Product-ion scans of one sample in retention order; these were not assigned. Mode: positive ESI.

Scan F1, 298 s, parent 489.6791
212.1073 Th, 9; 268.0971 Th, 55; 269.1006 Th, 9; 298.0753 Th, 12; 316.0856 Th, 19; 328.1025 Th, 22; 333.1138 Th, 20; 334.0973 Th, 16; 342.1180 Th, 53; 489.6790 Th, 100

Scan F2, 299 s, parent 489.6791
184.1120 Th, 10; 268.0967 Th, 55; 269.0999 Th, 10; 298.0746 Th, 14; 316.0862 Th, 18; 328.1021 Th, 26; 333.1126 Th, 21; 334.0976 Th, 18; 342.1180 Th, 64; 489.6789 Th, 100

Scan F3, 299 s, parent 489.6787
184.1118 Th, 10; 212.1072 Th, 10; 268.0970 Th, 59; 298.0757 Th, 13; 316.0854 Th, 20; 328.1025 Th, 24; 333.1139 Th, 22; 334.0970 Th, 19; 342.1183 Th, 63; 489.6794 Th, 100

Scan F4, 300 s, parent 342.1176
184.1112 Th, 18; 212.1059 Th, 17; 268.0964 Th, 100; 269.1008 Th, 20; 298.0789 Th, 9; 314.0866 Th, 10; 316.0832 Th, 9; 328.0990 Th, 12; 333.1133 Th, 15; 342.1165 Th, 55

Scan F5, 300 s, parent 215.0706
113.9645 Th, 22; 131.9721 Th, 25; 182.0954 Th, 17; 184.1140 Th, 100; 185.1177 Th, 22; 200.0365 Th, 24; 204.0643 Th, 27; 211.0482 Th, 17; 212.1068 Th, 29; 215.0678 Th, 55

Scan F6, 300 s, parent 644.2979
268.0969 Th, 77; 269.0999 Th, 12; 314.1382 Th, 37; 315.1417 Th, 8; 333.1139 Th, 9; 336.1208 Th, 100; 342.1181 Th, 22; 489.6797 Th, 54; 490.1808 Th, 27; 490.6817 Th, 8

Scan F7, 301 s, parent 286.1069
93.0733 Th, 5; 156.0138 Th, 6; 184.1150 Th, 10; 212.1113 Th, 16; 225.1834 Th, 5; 247.0465 Th, 6; 268.0412 Th, 6; 268.0997 Th, 100; 269.1011 Th, 15; 284.2345 Th, 15

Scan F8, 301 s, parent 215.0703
113.9601 Th, 17; 133.9280 Th, 15; 184.1125 Th, 53; 194.0526 Th, 16; 195.0594 Th, 17; 199.0508 Th, 15; 200.0333 Th, 21; 204.0709 Th, 19; 212.1067 Th, 100; 213.1080 Th, 15

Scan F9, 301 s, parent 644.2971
268.0972 Th, 67; 269.1007 Th, 12; 314.1379 Th, 28; 328.1022 Th, 5; 333.1139 Th, 8; 336.1209 Th, 100; 342.1180 Th, 19; 489.6790 Th, 29; 490.1814 Th, 15; 490.6833 Th, 5

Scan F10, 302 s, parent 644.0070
268.0966 Th, 97; 269.1006 Th, 19; 286.1064 Th, 6; 314.1381 Th, 43; 315.1400 Th, 8; 333.1136 Th, 7; 336.1213 Th, 100; 342.1175 Th, 15; 489.6807 Th, 30; 490.1814 Th, 15

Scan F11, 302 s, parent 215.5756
113.9666 Th, 29; 131.9763 Th, 27; 164.0460 Th, 29; 184.1191 Th, 42; 187.9976 Th, 27; 190.0909 Th, 31; 197.9529 Th, 27; 200.1109 Th, 43; 206.0667 Th, 32; 212.1022 Th, 100

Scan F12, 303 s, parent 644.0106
268.0963 Th, 71; 269.1022 Th, 5; 308.0873 Th, 6; 314.1392 Th, 36; 315.1434 Th, 8; 336.1204 Th, 100; 342.1178 Th, 10; 489.6808 Th, 12; 490.1760 Th, 8; 644.0099 Th, 8

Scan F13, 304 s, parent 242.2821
85.1026 Th, 4; 108.0813 Th, 8; 149.9428 Th, 5; 160.1227 Th, 5; 168.8541 Th, 11; 228.1039 Th, 6; 242.2840 Th, 100

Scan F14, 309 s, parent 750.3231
129.0510 Th, 13; 217.0569 Th, 16; 308.8625 Th, 11; 336.1205 Th, 100; 337.1361 Th, 17; 437.1918 Th, 36; 438.1960 Th, 21; 475.9787 Th, 10; 493.0101 Th, 10; 726.0593 Th, 10

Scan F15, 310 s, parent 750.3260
258.1564 Th, 6; 310.8994 Th, 4; 336.1230 Th, 100; 337.1208 Th, 13; 417.3492 Th, 7; 437.1980 Th, 15; 438.1953 Th, 15; 649.8593 Th, 5; 690.0062 Th, 4; 691.8860 Th, 4

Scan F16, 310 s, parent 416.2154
85.0264 Th, 5; 119.0851 Th, 100; 120.0851 Th, 4; 121.0976 Th, 4; 127.0790 Th, 5; 135.0830 Th, 18; 151.0415 Th, 4; 191.0972 Th, 6; 217.1208 Th, 4; 373.1867 Th, 4

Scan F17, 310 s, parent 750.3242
311.1191 Th, 8; 336.1218 Th, 100; 337.0262 Th, 7; 337.1271 Th, 34; 338.1393 Th, 5; 367.2086 Th, 6; 437.1945 Th, 35; 440.2050 Th, 5; 574.3128 Th, 6; 649.9854 Th, 5

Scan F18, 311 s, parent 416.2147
107.0817 Th, 7; 119.0641 Th, 11; 119.0849 Th, 100; 120.0885 Th, 6; 129.0531 Th, 8; 135.0801 Th, 12; 326.9394 Th, 9; 368.0898 Th, 7; 375.0224 Th, 9; 416.2182 Th, 10

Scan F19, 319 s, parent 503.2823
280.8358 Th, 10; 281.1083 Th, 9; 310.1382 Th, 9; 399.2201 Th, 8; 441.1190 Th, 9; 445.2454 Th, 13; 457.2708 Th, 13; 468.3486 Th, 12; 501.2899 Th, 10; 503.2837 Th, 100

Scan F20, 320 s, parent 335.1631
85.0648 Th, 37; 202.9633 Th, 28; 244.9124 Th, 49; 247.0179 Th, 47; 319.2132 Th, 39; 333.1130 Th, 46; 335.1671 Th, 100

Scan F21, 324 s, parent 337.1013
149.0578 Th, 4; 156.9804 Th, 5; 177.1726 Th, 4; 214.0915 Th, 5; 237.8819 Th, 5; 279.1564 Th, 4; 326.9062 Th, 4; 333.0515 Th, 3; 335.1606 Th, 25; 337.1046 Th, 100

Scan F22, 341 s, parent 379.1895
181.9509 Th, 9; 202.8307 Th, 7; 227.1990 Th, 6; 281.1537 Th, 7; 314.2404 Th, 7; 317.1759 Th, 12; 338.8373 Th, 6; 347.0882 Th, 10; 357.1798 Th, 9; 379.1917 Th, 100

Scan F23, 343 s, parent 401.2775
157.0291 Th, 70; 184.1148 Th, 70; 227.1079 Th, 100; 229.9803 Th, 74; 244.1328 Th, 72; 272.9250 Th, 72; 325.1239 Th, 72; 377.9961 Th, 65; 379.9914 Th, 65; 399.2699 Th, 100

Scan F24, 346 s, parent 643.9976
182.0321 Th, 89; 192.1050 Th, 100; 238.1162 Th, 77; 337.0924 Th, 57; 350.9001 Th, 80; 369.2541 Th, 94; 375.0176 Th, 60; 572.8258 Th, 49; 640.9948 Th, 83; 642.4350 Th, 71

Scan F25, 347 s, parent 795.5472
176.9683 Th, 7; 184.0716 Th, 9; 298.9109 Th, 8; 315.1109 Th, 7; 481.1153 Th, 7; 695.0434 Th, 7; 727.9811 Th, 10; 746.9282 Th, 7; 747.9570 Th, 7; 795.5453 Th, 100

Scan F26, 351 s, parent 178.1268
91.0610 Th, 8; 93.9730 Th, 4; 119.0459 Th, 11; 152.9862 Th, 4; 161.9852 Th, 4; 178.1228 Th, 100

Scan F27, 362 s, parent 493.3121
141.0714 Th, 9; 277.2177 Th, 7; 337.7392 Th, 7; 355.2521 Th, 6; 382.1596 Th, 8; 387.2556 Th, 9; 428.9918 Th, 7; 452.0456 Th, 7; 491.2037 Th, 8; 493.3162 Th, 100

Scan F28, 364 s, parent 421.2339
181.1167 Th, 6; 193.0545 Th, 4; 221.0520 Th, 7; 227.1307 Th, 5; 321.1454 Th, 15; 331.1966 Th, 5; 341.8643 Th, 4; 390.7969 Th, 6; 419.0779 Th, 4; 421.2364 Th, 100

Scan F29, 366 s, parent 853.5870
117.0865 Th, 6; 287.9989 Th, 6; 384.8843 Th, 7; 554.0911 Th, 5; 580.7838 Th, 5; 698.8661 Th, 7; 756.8378 Th, 6; 771.7370 Th, 5; 807.9724 Th, 5; 853.5908 Th, 100

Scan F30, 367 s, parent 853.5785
175.1326 Th, 7; 233.1823 Th, 8; 241.1681 Th, 7; 347.0253 Th, 8; 400.2398 Th, 9; 642.7789 Th, 10; 746.3335 Th, 8; 808.9902 Th, 7; 850.9947 Th, 10; 853.5842 Th, 100

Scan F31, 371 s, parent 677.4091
287.0988 Th, 11; 311.1823 Th, 7; 481.9446 Th, 9; 486.2513 Th, 8; 533.9604 Th, 7; 573.3248 Th, 8; 593.9479 Th, 7; 631.3980 Th, 17; 647.4536 Th, 12; 677.4011 Th, 100

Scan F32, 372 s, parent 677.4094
87.0409 Th, 5; 183.0655 Th, 5; 287.1504 Th, 5; 388.2600 Th, 7; 422.7625 Th, 5; 531.6639 Th, 6; 574.3691 Th, 6; 632.4114 Th, 7; 674.4545 Th, 6; 677.4014 Th, 100

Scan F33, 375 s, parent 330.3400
81.0690 Th, 9; 95.0171 Th, 11; 99.0769 Th, 8; 141.0582 Th, 9; 195.0045 Th, 6; 207.9838 Th, 7; 230.1118 Th, 9; 295.2756 Th, 9; 328.2807 Th, 11; 330.3368 Th, 100

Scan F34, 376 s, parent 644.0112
120.0866 Th, 7; 216.1665 Th, 7; 227.2003 Th, 13; 291.2310 Th, 7; 385.3131 Th, 9; 395.9755 Th, 10; 476.1271 Th, 8; 480.1732 Th, 8; 603.9865 Th, 8; 644.0117 Th, 100

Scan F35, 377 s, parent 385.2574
95.0872 Th, 6; 117.9905 Th, 10; 133.0985 Th, 6; 225.0392 Th, 6; 256.8247 Th, 6; 265.2509 Th, 6; 312.0788 Th, 10; 342.1714 Th, 7; 383.1013 Th, 9; 385.2538 Th, 100

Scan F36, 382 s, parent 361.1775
89.0602 Th, 7; 151.0931 Th, 9; 157.1055 Th, 14; 203.8883 Th, 6; 255.2307 Th, 6; 264.8368 Th, 6; 298.3129 Th, 7; 325.1456 Th, 6; 341.2308 Th, 7; 361.1783 Th, 100

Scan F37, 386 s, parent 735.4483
87.0413 Th, 7; 204.0579 Th, 5; 204.0969 Th, 8; 233.1820 Th, 6; 482.9309 Th, 4; 631.4106 Th, 7; 689.4443 Th, 13; 731.5179 Th, 5; 732.5618 Th, 6; 735.4467 Th, 100

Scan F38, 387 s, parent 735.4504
149.1327 Th, 7; 204.1334 Th, 7; 241.0975 Th, 6; 496.2950 Th, 7; 621.0078 Th, 6; 631.4018 Th, 11; 674.2169 Th, 6; 689.4535 Th, 7; 731.5049 Th, 13; 735.4476 Th, 100

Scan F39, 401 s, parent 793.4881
87.0428 Th, 11; 129.1038 Th, 5; 196.1349 Th, 6; 248.1665 Th, 7; 429.2890 Th, 7; 747.4848 Th, 20; 748.4879 Th, 7; 789.5365 Th, 14; 791.3368 Th, 5; 793.4959 Th, 100

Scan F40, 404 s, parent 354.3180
97.0997 Th, 12; 115.0550 Th, 13; 117.0741 Th, 17; 248.8367 Th, 12; 303.2679 Th, 17; 331.3022 Th, 100; 332.3043 Th, 19; 333.3133 Th, 13; 335.2513 Th, 12; 354.3191 Th, 44

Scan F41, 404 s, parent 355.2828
75.0237 Th, 16; 101.0387 Th, 10; 146.1598 Th, 11; 147.0815 Th, 9; 153.0835 Th, 10; 237.1468 Th, 13; 268.9773 Th, 12; 313.2956 Th, 21; 331.2999 Th, 49; 355.2790 Th, 100

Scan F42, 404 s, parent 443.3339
78.9824 Th, 5; 86.0944 Th, 6; 90.0645 Th, 5; 131.1198 Th, 5; 186.9059 Th, 5; 212.9539 Th, 7; 322.2580 Th, 7; 402.1206 Th, 7; 441.2946 Th, 8; 443.3368 Th, 100

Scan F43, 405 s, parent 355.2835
77.0058 Th, 9; 105.0548 Th, 7; 107.9928 Th, 7; 117.0769 Th, 13; 183.1042 Th, 7; 331.3046 Th, 19; 332.3120 Th, 29; 339.2680 Th, 8; 349.2968 Th, 8; 355.2796 Th, 100

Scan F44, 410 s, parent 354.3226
97.0438 Th, 19; 99.0631 Th, 18; 131.0890 Th, 19; 136.0329 Th, 18; 136.9233 Th, 17; 147.0851 Th, 27; 152.1051 Th, 17; 295.2820 Th, 31; 331.3028 Th, 100; 332.3102 Th, 30

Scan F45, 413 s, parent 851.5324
88.0452 Th, 10; 147.1263 Th, 7; 411.1007 Th, 7; 544.3238 Th, 7; 805.5200 Th, 18; 808.0071 Th, 7; 809.1072 Th, 7; 844.9684 Th, 7; 847.5852 Th, 12; 851.5286 Th, 100

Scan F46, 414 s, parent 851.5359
270.9627 Th, 5; 500.9008 Th, 4; 553.3647 Th, 4; 750.5588 Th, 5; 759.5034 Th, 4; 789.9874 Th, 4; 806.5467 Th, 5; 847.6069 Th, 9; 848.5850 Th, 6; 851.5370 Th, 100

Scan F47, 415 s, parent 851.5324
87.0428 Th, 3; 88.0471 Th, 3; 225.1092 Th, 3; 609.1194 Th, 3; 747.4867 Th, 6; 749.5068 Th, 4; 805.5269 Th, 13; 806.5435 Th, 6; 848.5941 Th, 6; 851.5311 Th, 100

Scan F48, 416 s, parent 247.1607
88.0740 Th, 6; 124.0870 Th, 100; 145.1187 Th, 6; 148.0881 Th, 11; 165.1122 Th, 6; 189.1130 Th, 4; 206.1401 Th, 9

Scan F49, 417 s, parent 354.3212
95.0142 Th, 55; 107.0506 Th, 26; 125.1187 Th, 26; 131.0893 Th, 30; 169.1207 Th, 28; 313.2934 Th, 92; 331.3057 Th, 100; 332.3059 Th, 23; 335.2256 Th, 30; 337.3143 Th, 27

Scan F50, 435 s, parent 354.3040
75.0237 Th, 6; 77.0052 Th, 9; 85.0463 Th, 7; 113.0757 Th, 9; 145.1008 Th, 6; 313.2902 Th, 18; 331.3017 Th, 100; 332.3117 Th, 13; 349.3121 Th, 16; 352.2601 Th, 7

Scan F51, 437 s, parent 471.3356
169.9894 Th, 5; 217.0980 Th, 7; 243.8138 Th, 4; 285.8199 Th, 8; 305.2364 Th, 4; 397.9397 Th, 5; 437.1596 Th, 4; 453.3525 Th, 7; 457.2611 Th, 4; 471.3288 Th, 100

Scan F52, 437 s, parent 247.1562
107.9675 Th, 6; 124.0852 Th, 100; 148.0871 Th, 11; 165.1134 Th, 5; 212.1483 Th, 5; 223.9547 Th, 5; 230.1441 Th, 4

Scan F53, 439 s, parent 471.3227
87.0436 Th, 8; 111.0518 Th, 9; 141.0959 Th, 10; 171.1512 Th, 10; 209.1895 Th, 7; 236.9697 Th, 7; 413.1196 Th, 5; 450.1276 Th, 7; 471.3294 Th, 100

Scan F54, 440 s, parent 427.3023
160.9269 Th, 4; 170.1521 Th, 4; 184.0644 Th, 6; 319.7679 Th, 6; 403.2601 Th, 3; 416.8371 Th, 4; 427.3038 Th, 100

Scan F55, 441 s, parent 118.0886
91.0912 Th, 4; 118.0853 Th, 100

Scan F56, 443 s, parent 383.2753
184.8830 Th, 6; 300.2264 Th, 5; 339.3474 Th, 6; 342.3279 Th, 7; 381.3319 Th, 4; 383.2755 Th, 100

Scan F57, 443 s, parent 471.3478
184.8870 Th, 96; 233.1118 Th, 100; 284.8142 Th, 74; 376.1411 Th, 70; 401.0012 Th, 83; 407.8635 Th, 78; 418.7516 Th, 74; 424.8525 Th, 78; 468.4355 Th, 91

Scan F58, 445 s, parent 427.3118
87.0431 Th, 79; 156.8487 Th, 61; 165.0912 Th, 61; 205.0660 Th, 55; 267.0838 Th, 63; 301.1509 Th, 63; 324.9056 Th, 74; 339.3108 Th, 68; 362.3520 Th, 100; 423.8257 Th, 89

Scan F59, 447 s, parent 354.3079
77.0047 Th, 16; 79.0194 Th, 11; 117.0769 Th, 12; 120.0831 Th, 13; 131.0885 Th, 14; 147.0841 Th, 15; 149.1048 Th, 16; 313.2882 Th, 29; 331.3031 Th, 100; 332.3031 Th, 38

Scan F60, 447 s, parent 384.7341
87.0437 Th, 76; 95.0141 Th, 55; 121.0986 Th, 73; 157.0589 Th, 100; 247.9751 Th, 70; 383.1637 Th, 48

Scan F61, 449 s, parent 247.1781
124.0585 Th, 7; 124.0860 Th, 100; 125.0909 Th, 16; 148.0841 Th, 11; 173.0239 Th, 10; 184.1804 Th, 12; 231.1266 Th, 8

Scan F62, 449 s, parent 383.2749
89.0603 Th, 8; 99.0463 Th, 9; 140.9612 Th, 5; 327.1596 Th, 8; 338.3330 Th, 6; 342.7847 Th, 6; 348.2661 Th, 6; 381.1914 Th, 5; 381.3209 Th, 9; 383.2783 Th, 100

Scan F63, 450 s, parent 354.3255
75.0251 Th, 9; 77.0050 Th, 23; 145.1035 Th, 9; 149.1001 Th, 9; 203.8663 Th, 9; 313.2853 Th, 13; 331.3059 Th, 100; 332.3007 Th, 12; 349.3192 Th, 16; 354.3204 Th, 53

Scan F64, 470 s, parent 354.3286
117.0724 Th, 8; 131.0872 Th, 12; 155.1764 Th, 11; 160.1238 Th, 11; 313.2964 Th, 21; 314.2884 Th, 14; 315.3004 Th, 11; 331.3021 Th, 100; 332.3039 Th, 23; 349.3137 Th, 34

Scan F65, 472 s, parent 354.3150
99.0619 Th, 10; 117.0781 Th, 9; 131.0869 Th, 16; 147.0851 Th, 13; 187.1554 Th, 9; 235.2510 Th, 11; 313.2907 Th, 17; 331.3034 Th, 100; 332.3145 Th, 20; 354.3194 Th, 34

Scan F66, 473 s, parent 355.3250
77.0056 Th, 9; 117.0731 Th, 7; 118.0821 Th, 5; 127.0945 Th, 6; 147.0848 Th, 6; 313.2929 Th, 11; 331.3015 Th, 100; 332.2997 Th, 15; 333.3091 Th, 6; 349.3137 Th, 14

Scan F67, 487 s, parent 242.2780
85.1020 Th, 100; 99.1156 Th, 14; 113.1248 Th, 13; 183.1109 Th, 16

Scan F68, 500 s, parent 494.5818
81.0264 Th, 75; 87.0506 Th, 100; 151.0387 Th, 43; 162.0513 Th, 63; 175.1496 Th, 48; 242.2856 Th, 63; 344.1807 Th, 58; 437.1570 Th, 50; 450.8351 Th, 65; 476.1626 Th, 43

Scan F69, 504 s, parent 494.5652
248.8575 Th, 4; 286.8177 Th, 9; 460.6587 Th, 4; 475.3744 Th, 7; 490.1986 Th, 5; 492.2636 Th, 4; 492.5231 Th, 6; 494.5710 Th, 100

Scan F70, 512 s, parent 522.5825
87.0463 Th, 53; 154.0893 Th, 82; 211.1278 Th, 67; 248.8260 Th, 43; 290.8301 Th, 47; 291.1685 Th, 45; 503.1070 Th, 43; 514.3539 Th, 43; 520.3065 Th, 43; 520.5678 Th, 100

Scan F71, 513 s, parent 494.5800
133.0946 Th, 61; 159.0950 Th, 56; 159.1262 Th, 61; 227.2117 Th, 78; 242.2849 Th, 73; 246.7818 Th, 100; 308.8027 Th, 56; 314.1811 Th, 63; 325.1722 Th, 61; 435.2157 Th, 56

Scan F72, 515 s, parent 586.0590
87.0450 Th, 12; 228.9076 Th, 9; 243.9444 Th, 18; 265.9510 Th, 10; 309.9524 Th, 17; 387.2444 Th, 12; 393.9603 Th, 18; 543.3873 Th, 10; 558.0201 Th, 100; 559.0289 Th, 16

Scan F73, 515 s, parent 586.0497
157.1276 Th, 15; 163.1113 Th, 11; 290.9257 Th, 14; 374.7589 Th, 15; 455.9846 Th, 16; 475.9946 Th, 12; 558.0159 Th, 85; 559.0624 Th, 12; 583.3732 Th, 17; 586.0444 Th, 100

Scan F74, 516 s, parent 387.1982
137.0182 Th, 8; 201.1282 Th, 8; 215.1732 Th, 5; 284.1515 Th, 7; 341.1989 Th, 12; 345.7466 Th, 6; 385.2190 Th, 6; 385.2548 Th, 23; 387.1962 Th, 100

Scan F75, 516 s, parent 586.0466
117.0887 Th, 9; 147.1186 Th, 9; 188.9599 Th, 10; 224.1567 Th, 10; 254.9234 Th, 10; 309.9530 Th, 14; 383.0332 Th, 10; 475.9977 Th, 16; 558.0183 Th, 49; 586.0469 Th, 100

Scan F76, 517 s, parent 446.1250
199.1311 Th, 34; 206.1053 Th, 33; 223.0616 Th, 35; 227.0343 Th, 48; 233.0219 Th, 36; 239.0991 Th, 40; 359.0363 Th, 100; 430.0871 Th, 48; 443.2976 Th, 75; 444.3414 Th, 46

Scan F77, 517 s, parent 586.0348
87.0454 Th, 14; 186.0720 Th, 15; 218.1246 Th, 13; 243.9423 Th, 22; 267.9525 Th, 13; 309.9519 Th, 16; 413.9813 Th, 28; 558.0099 Th, 100; 565.8824 Th, 19; 583.3781 Th, 14

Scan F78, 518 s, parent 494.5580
87.0457 Th, 6; 115.0745 Th, 5; 182.1014 Th, 6; 227.8677 Th, 6; 270.3139 Th, 6; 368.7167 Th, 6; 399.7875 Th, 6; 452.3783 Th, 6; 481.8318 Th, 5; 494.5651 Th, 100

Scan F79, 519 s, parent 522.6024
98.9826 Th, 9; 124.0897 Th, 7; 190.8956 Th, 7; 208.9139 Th, 8; 210.9160 Th, 10; 399.2695 Th, 9; 447.3249 Th, 8; 519.3226 Th, 8; 520.6057 Th, 8; 522.5966 Th, 100

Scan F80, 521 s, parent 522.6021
123.1169 Th, 8; 138.0535 Th, 9; 183.8693 Th, 7; 190.9031 Th, 11; 218.1567 Th, 7; 225.0436 Th, 8; 283.2625 Th, 11; 299.0634 Th, 9; 480.4412 Th, 7; 522.5957 Th, 100

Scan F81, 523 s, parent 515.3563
117.0902 Th, 10; 119.0832 Th, 8; 185.9485 Th, 13; 190.9090 Th, 9; 273.2451 Th, 8; 274.2833 Th, 12; 341.1029 Th, 9; 508.8922 Th, 10; 513.3867 Th, 10; 515.3545 Th, 100

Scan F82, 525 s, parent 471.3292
96.0830 Th, 10; 133.0849 Th, 6; 140.9584 Th, 8; 214.9823 Th, 10; 247.0101 Th, 6; 303.8362 Th, 6; 341.8152 Th, 6; 370.1420 Th, 8; 469.3113 Th, 8; 471.3252 Th, 100

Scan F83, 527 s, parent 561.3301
87.0434 Th, 10; 108.0872 Th, 10; 177.0526 Th, 10; 186.1162 Th, 10; 281.3018 Th, 9; 282.2808 Th, 25; 310.3105 Th, 47; 559.3874 Th, 87; 559.5303 Th, 17; 561.3229 Th, 100

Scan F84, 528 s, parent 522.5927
133.0850 Th, 10; 169.0559 Th, 8; 190.8976 Th, 19; 192.9189 Th, 8; 208.9172 Th, 8; 240.8802 Th, 7; 258.1558 Th, 8; 268.3052 Th, 8; 338.3180 Th, 9; 522.5995 Th, 100

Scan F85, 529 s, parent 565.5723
281.2933 Th, 11; 282.2791 Th, 93; 283.2845 Th, 13; 299.3092 Th, 17; 309.3274 Th, 13; 310.3114 Th, 71; 311.3130 Th, 23; 327.3315 Th, 28; 563.3783 Th, 13; 565.5677 Th, 100

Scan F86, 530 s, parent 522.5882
87.0433 Th, 83; 149.0435 Th, 71; 268.2596 Th, 79; 280.8452 Th, 79; 281.2730 Th, 67; 318.0455 Th, 81; 360.0193 Th, 64; 509.3813 Th, 93; 519.2779 Th, 64; 519.5691 Th, 100

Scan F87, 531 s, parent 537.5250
256.2608 Th, 16; 281.3017 Th, 19; 282.2808 Th, 100; 283.2866 Th, 16; 309.1027 Th, 17; 365.1696 Th, 14; 371.1021 Th, 15; 421.2364 Th, 14; 499.2758 Th, 16; 537.5294 Th, 20

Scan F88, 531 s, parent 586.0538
117.0908 Th, 17; 133.0804 Th, 15; 159.1124 Th, 13; 309.9453 Th, 17; 414.9726 Th, 12; 433.9779 Th, 15; 558.0177 Th, 74; 559.0284 Th, 20; 584.4549 Th, 18; 586.0509 Th, 100

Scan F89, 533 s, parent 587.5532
87.0424 Th, 5; 157.1206 Th, 6; 204.9734 Th, 8; 228.9363 Th, 6; 361.4220 Th, 5; 391.9854 Th, 10; 475.9957 Th, 6; 558.0153 Th, 21; 586.0444 Th, 52; 587.5534 Th, 100

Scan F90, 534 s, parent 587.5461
117.0923 Th, 5; 164.1315 Th, 4; 243.9392 Th, 4; 246.9171 Th, 6; 285.9532 Th, 4; 475.9866 Th, 5; 477.9973 Th, 5; 558.0186 Th, 32; 583.8907 Th, 5; 587.5472 Th, 100

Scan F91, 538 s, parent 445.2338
95.0870 Th, 9; 140.0664 Th, 8; 341.1747 Th, 10; 360.0313 Th, 7; 391.7264 Th, 10; 429.0809 Th, 8; 430.0888 Th, 8; 443.2984 Th, 30; 443.3415 Th, 19; 445.2382 Th, 100

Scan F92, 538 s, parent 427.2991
145.0920 Th, 7; 309.3209 Th, 8; 427.3032 Th, 100

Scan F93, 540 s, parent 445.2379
193.0831 Th, 7; 195.1063 Th, 6; 347.1672 Th, 6; 355.9333 Th, 8; 399.2322 Th, 11; 417.0252 Th, 7; 429.0992 Th, 8; 429.2400 Th, 8; 443.3223 Th, 26; 445.2411 Th, 100

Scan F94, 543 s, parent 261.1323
146.1073 Th, 6; 147.0551 Th, 6; 180.0638 Th, 9; 192.8685 Th, 10; 216.0840 Th, 7; 231.0272 Th, 5; 237.0450 Th, 9; 240.1982 Th, 8; 261.1305 Th, 100

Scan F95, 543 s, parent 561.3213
281.2962 Th, 19; 282.2798 Th, 79; 299.3086 Th, 7; 309.3271 Th, 21; 310.3106 Th, 100; 311.3135 Th, 3; 327.3404 Th, 15; 515.3162 Th, 6; 559.3812 Th, 19; 559.5182 Th, 4

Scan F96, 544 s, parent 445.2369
142.1660 Th, 8; 161.0443 Th, 10; 176.0429 Th, 11; 367.2922 Th, 7; 378.0775 Th, 8; 389.1844 Th, 7; 399.2401 Th, 13; 443.2921 Th, 17; 443.3398 Th, 23; 445.2373 Th, 100

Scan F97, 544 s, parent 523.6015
154.0853 Th, 20; 190.9036 Th, 100; 191.9020 Th, 58; 208.9138 Th, 24; 357.2433 Th, 25; 452.0280 Th, 24; 467.4626 Th, 23; 491.2917 Th, 24; 497.8312 Th, 25; 510.4058 Th, 28

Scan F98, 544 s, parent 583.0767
240.8793 Th, 21; 256.1517 Th, 22; 258.1522 Th, 17; 287.9449 Th, 18; 310.3168 Th, 19; 393.9770 Th, 16; 558.0165 Th, 100; 559.0125 Th, 27; 579.5591 Th, 24; 580.5544 Th, 24

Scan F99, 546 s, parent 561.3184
281.2849 Th, 7; 282.2820 Th, 90; 299.3040 Th, 12; 309.3269 Th, 13; 310.3114 Th, 100; 311.3088 Th, 6; 327.3403 Th, 10; 559.3852 Th, 20; 559.5158 Th, 6; 561.3239 Th, 36

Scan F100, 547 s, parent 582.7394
117.0913 Th, 52; 186.1301 Th, 43; 280.2705 Th, 46; 282.2745 Th, 51; 296.2557 Th, 45; 535.5224 Th, 47; 558.0119 Th, 100; 563.5574 Th, 51; 579.5488 Th, 90; 580.5453 Th, 52

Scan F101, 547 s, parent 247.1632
124.0869 Th, 100; 148.0820 Th, 6; 165.1119 Th, 6; 189.1158 Th, 10

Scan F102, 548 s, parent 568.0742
281.2973 Th, 14; 282.2789 Th, 91; 283.2826 Th, 20; 299.3046 Th, 18; 309.3263 Th, 15; 310.3109 Th, 100; 311.3147 Th, 28; 327.3358 Th, 21; 565.5661 Th, 64; 566.5685 Th, 39

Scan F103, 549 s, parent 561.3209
281.2935 Th, 12; 282.2800 Th, 100; 299.3033 Th, 10; 309.3263 Th, 23; 310.3127 Th, 100; 311.3174 Th, 7; 327.3342 Th, 6; 559.3843 Th, 35; 559.5132 Th, 14; 561.3219 Th, 24

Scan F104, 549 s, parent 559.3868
87.0434 Th, 16; 98.0663 Th, 6; 124.0838 Th, 6; 177.1103 Th, 6; 185.1131 Th, 6; 515.3147 Th, 9; 556.3699 Th, 19; 556.4415 Th, 6; 557.3782 Th, 9; 559.3810 Th, 100

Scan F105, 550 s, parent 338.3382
83.0847 Th, 11; 100.0801 Th, 11; 114.0914 Th, 10; 135.1188 Th, 16; 177.1685 Th, 11; 272.8890 Th, 9; 282.2855 Th, 15; 321.3108 Th, 13; 336.1980 Th, 12; 338.3418 Th, 100

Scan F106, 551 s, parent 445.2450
223.0609 Th, 7; 225.0399 Th, 9; 226.0415 Th, 8; 273.0296 Th, 7; 311.2411 Th, 7; 387.2887 Th, 7; 443.1599 Th, 8; 443.2933 Th, 23; 443.3406 Th, 28; 445.2393 Th, 100

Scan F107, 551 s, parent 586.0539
84.0711 Th, 15; 247.8413 Th, 14; 393.9566 Th, 15; 455.9894 Th, 22; 475.9925 Th, 32; 558.0140 Th, 100; 582.3601 Th, 14; 583.3895 Th, 13; 583.8658 Th, 15; 586.0494 Th, 62

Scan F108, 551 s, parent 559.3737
87.0430 Th, 100; 190.9023 Th, 77; 224.1629 Th, 52; 319.2212 Th, 52; 339.3380 Th, 52; 353.2319 Th, 78; 541.4331 Th, 53; 544.3387 Th, 75; 556.3705 Th, 77; 557.3595 Th, 53

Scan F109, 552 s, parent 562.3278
281.2918 Th, 21; 282.2800 Th, 100; 283.2820 Th, 17; 299.3063 Th, 11; 309.3294 Th, 19; 310.3096 Th, 97; 311.3123 Th, 11; 327.3354 Th, 16; 559.3790 Th, 13; 560.3770 Th, 8

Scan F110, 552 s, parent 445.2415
87.0420 Th, 12; 193.1989 Th, 8; 239.1547 Th, 10; 265.1828 Th, 6; 272.0628 Th, 7; 425.1068 Th, 6; 443.0406 Th, 10; 443.3036 Th, 12; 443.3386 Th, 20; 445.2424 Th, 100

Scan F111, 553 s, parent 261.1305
90.9773 Th, 4; 245.0392 Th, 4; 256.8992 Th, 6; 259.1203 Th, 6; 261.1308 Th, 100

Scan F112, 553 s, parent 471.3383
139.1458 Th, 57; 185.1524 Th, 49; 322.8643 Th, 49; 361.1790 Th, 72; 363.1707 Th, 40; 417.2545 Th, 51; 468.3139 Th, 38; 468.4255 Th, 68; 469.2618 Th, 51; 469.3260 Th, 100

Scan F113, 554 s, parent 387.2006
177.1097 Th, 8; 283.1572 Th, 7; 306.8042 Th, 8; 331.1924 Th, 7; 339.3465 Th, 10; 341.1987 Th, 8; 342.1899 Th, 8; 385.2461 Th, 33; 385.2994 Th, 16; 387.2015 Th, 100

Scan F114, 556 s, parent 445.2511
135.1175 Th, 25; 148.9275 Th, 23; 156.1027 Th, 17; 200.0680 Th, 27; 292.9210 Th, 40; 341.1910 Th, 21; 342.1853 Th, 19; 399.2372 Th, 98; 443.2981 Th, 82; 443.3385 Th, 100

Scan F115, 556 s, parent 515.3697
82.9440 Th, 74; 190.9032 Th, 55; 192.9023 Th, 62; 206.1106 Th, 70; 333.1510 Th, 72; 344.8032 Th, 96; 468.2680 Th, 89; 512.5194 Th, 96; 513.4471 Th, 57; 513.5027 Th, 100

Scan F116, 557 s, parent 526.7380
188.9032 Th, 13; 190.7873 Th, 12; 190.9021 Th, 100; 191.8987 Th, 23; 208.9206 Th, 12; 319.1706 Th, 12; 523.6008 Th, 35; 524.3300 Th, 16; 524.5235 Th, 12; 524.6030 Th, 29

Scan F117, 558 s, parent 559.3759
88.0482 Th, 97; 117.0878 Th, 74; 171.2055 Th, 74; 184.8873 Th, 83; 208.9103 Th, 80; 287.1331 Th, 100; 470.3171 Th, 77; 511.9054 Th, 86; 516.3204 Th, 83; 556.3823 Th, 97

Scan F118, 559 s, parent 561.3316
281.3032 Th, 11; 282.2783 Th, 63; 299.3111 Th, 27; 309.3232 Th, 14; 310.3100 Th, 61; 515.3500 Th, 10; 536.3601 Th, 9; 559.3848 Th, 100; 559.5186 Th, 39; 561.3290 Th, 80

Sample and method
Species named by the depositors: Homo sapiens
Acquired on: maXis
Study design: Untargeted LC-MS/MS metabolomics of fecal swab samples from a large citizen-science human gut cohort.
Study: AmericanGut3K dataset
Keywords: Fecal
